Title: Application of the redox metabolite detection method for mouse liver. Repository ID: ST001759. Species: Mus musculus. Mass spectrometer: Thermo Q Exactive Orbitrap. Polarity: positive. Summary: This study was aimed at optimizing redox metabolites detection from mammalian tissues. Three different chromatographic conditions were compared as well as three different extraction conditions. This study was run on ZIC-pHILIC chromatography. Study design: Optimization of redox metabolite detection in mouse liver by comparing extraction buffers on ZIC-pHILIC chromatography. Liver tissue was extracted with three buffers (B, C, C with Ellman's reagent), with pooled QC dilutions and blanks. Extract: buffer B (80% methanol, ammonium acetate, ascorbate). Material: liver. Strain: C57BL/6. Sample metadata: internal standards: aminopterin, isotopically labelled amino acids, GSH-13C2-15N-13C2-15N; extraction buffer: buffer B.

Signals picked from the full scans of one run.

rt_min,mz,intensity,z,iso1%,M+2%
14.06,444.332,2.6e4,-,-,-
14.06,394.352,2.6e4,-,-,-
14.06,197.154,2.3e4,-,-,-
14.06,147.107,2.1e4,-,-,-
14.06,368.425,2.0e4,-,-,-
14.06,448.350,1.8e4,-,-,-
14.09,84.081,7.8e4,-,-,-
14.09,714.810,7.2e4,-,-,-
14.09,265.045,3.4e4,-,-,-
14.09,358.201,3.3e4,-,-,-
14.09,125.038,2.7e4,-,-,-
14.09,212.165,2.2e4,-,-,-
14.09,512.415,2.1e4,-,-,-
14.11,364.121,1.2e5,-,-,-
14.11,342.139,1.2e5,-,-,-
14.11,714.725,8.6e4,-,-,-
14.11,204.123,8.1e4,-,-,-
14.11,129.102,8.0e4,-,-,-
14.11,147.076,5.9e4,-,-,-
14.11,705.305,3.7e4,-,-,-
14.11,249.067,3.3e4,-,-,-
14.11,322.295,3.3e4,-,-,-
14.11,116.002,2.6e4,-,-,-
14.11,472.340,2.4e4,-,-,-
14.11,148.025,2.3e4,-,-,-
14.11,327.253,2.3e4,-,-,-
14.11,191.103,2.3e4,-,-,-
14.11,160.181,2.2e4,-,-,-
14.11,305.268,2.2e4,-,-,-
14.11,163.079,2.1e4,-,-,-
14.14,169.095,1.5e5,-,-,-
14.14,225.052,5.4e4,-,-,-
14.14,115.075,2.1e4,-,-,-
14.14,230.175,2.0e4,-,-,-
14.17,267.113,5.3e4,-,-,-
14.17,209.075,4.3e4,-,-,-
14.17,297.041,4.1e4,-,-,-
14.17,189.149,2.2e4,-,-,-
14.17,363.046,2.1e4,-,-,-
14.17,385.028,1.9e4,-,-,-
14.19,155.127,1.5e5,-,-,-
14.19,231.069,1.0e5,-,-,-
14.19,331.016,3.5e4,-,-,-
14.19,835.257,2.8e4,-,-,-
14.19,226.097,2.6e4,-,-,-
14.19,220.177,2.5e4,-,-,-
14.19,173.154,2.5e4,-,-,-
14.19,244.097,2.3e4,-,-,-
14.22,714.643,7.7e4,-,-,-
14.22,291.024,2.7e4,-,-,-
14.22,131.086,2.6e4,-,-,-
14.22,108.044,2.2e4,-,-,-
14.22,84.044,2.0e4,-,-,-
14.22,308.279,1.9e4,-,-,-
14.24,137.104,7.7e4,-,-,-
14.24,476.394,4.2e4,-,-,-
14.24,132.077,3.6e4,-,-,-
14.24,714.392,3.4e4,-,-,-
14.24,332.999,3.1e4,-,-,-
14.24,337.033,3.1e4,-,-,-
14.24,238.180,2.7e4,-,-,-
14.24,220.925,2.3e4,-,-,-
14.24,148.110,2.2e4,-,-,-
14.24,247.178,2.1e4,-,-,-
14.24,380.337,2.1e4,-,-,-
14.24,153.128,2.0e4,-,-,-
14.24,191.128,1.8e4,-,-,-
14.27,714.473,4.7e4,-,-,-
14.27,204.087,3.2e4,-,-,-
14.27,117.102,2.9e4,-,-,-
14.27,166.086,2.4e4,-,-,-
14.27,251.070,1.9e4,-,-,-
14.27,126.091,1.8e4,-,-,-
14.29,464.144,2.8e4,-,-,-
14.29,278.269,2.5e4,-,-,-
14.29,174.001,2.3e4,-,-,-
14.29,157.086,2.1e4,-,-,-
14.29,157.029,2.0e4,-,-,-
14.32,139.018,1.4e5,-,-,-
14.32,178.123,2.4e4,-,-,-
14.32,230.140,2.3e4,-,-,-
14.32,268.163,2.2e4,-,-,-
14.34,332.005,2.7e4,-,-,-
14.34,405.300,2.6e4,-,-,-
14.34,186.185,2.6e4,-,-,-
14.34,212.986,2.4e4,-,-,-
14.34,237.169,2.2e4,-,-,-
14.37,116.053,3.2e4,-,-,-
14.37,124.059,3.0e4,-,-,-
14.37,835.204,2.8e4,-,-,-
14.37,280.105,2.4e4,-,-,-
14.39,122.006,5.0e4,-,-,-
14.39,140.959,3.2e4,-,-,-
14.39,445.120,2.5e4,-,-,-
14.39,322.910,2.4e4,-,-,-
14.39,140.972,2.3e4,-,-,-
14.42,255.097,6.8e4,-,-,-
14.42,357.283,2.9e4,-,-,-
14.42,251.047,2.8e4,-,-,-
14.42,223.096,2.3e4,-,-,-
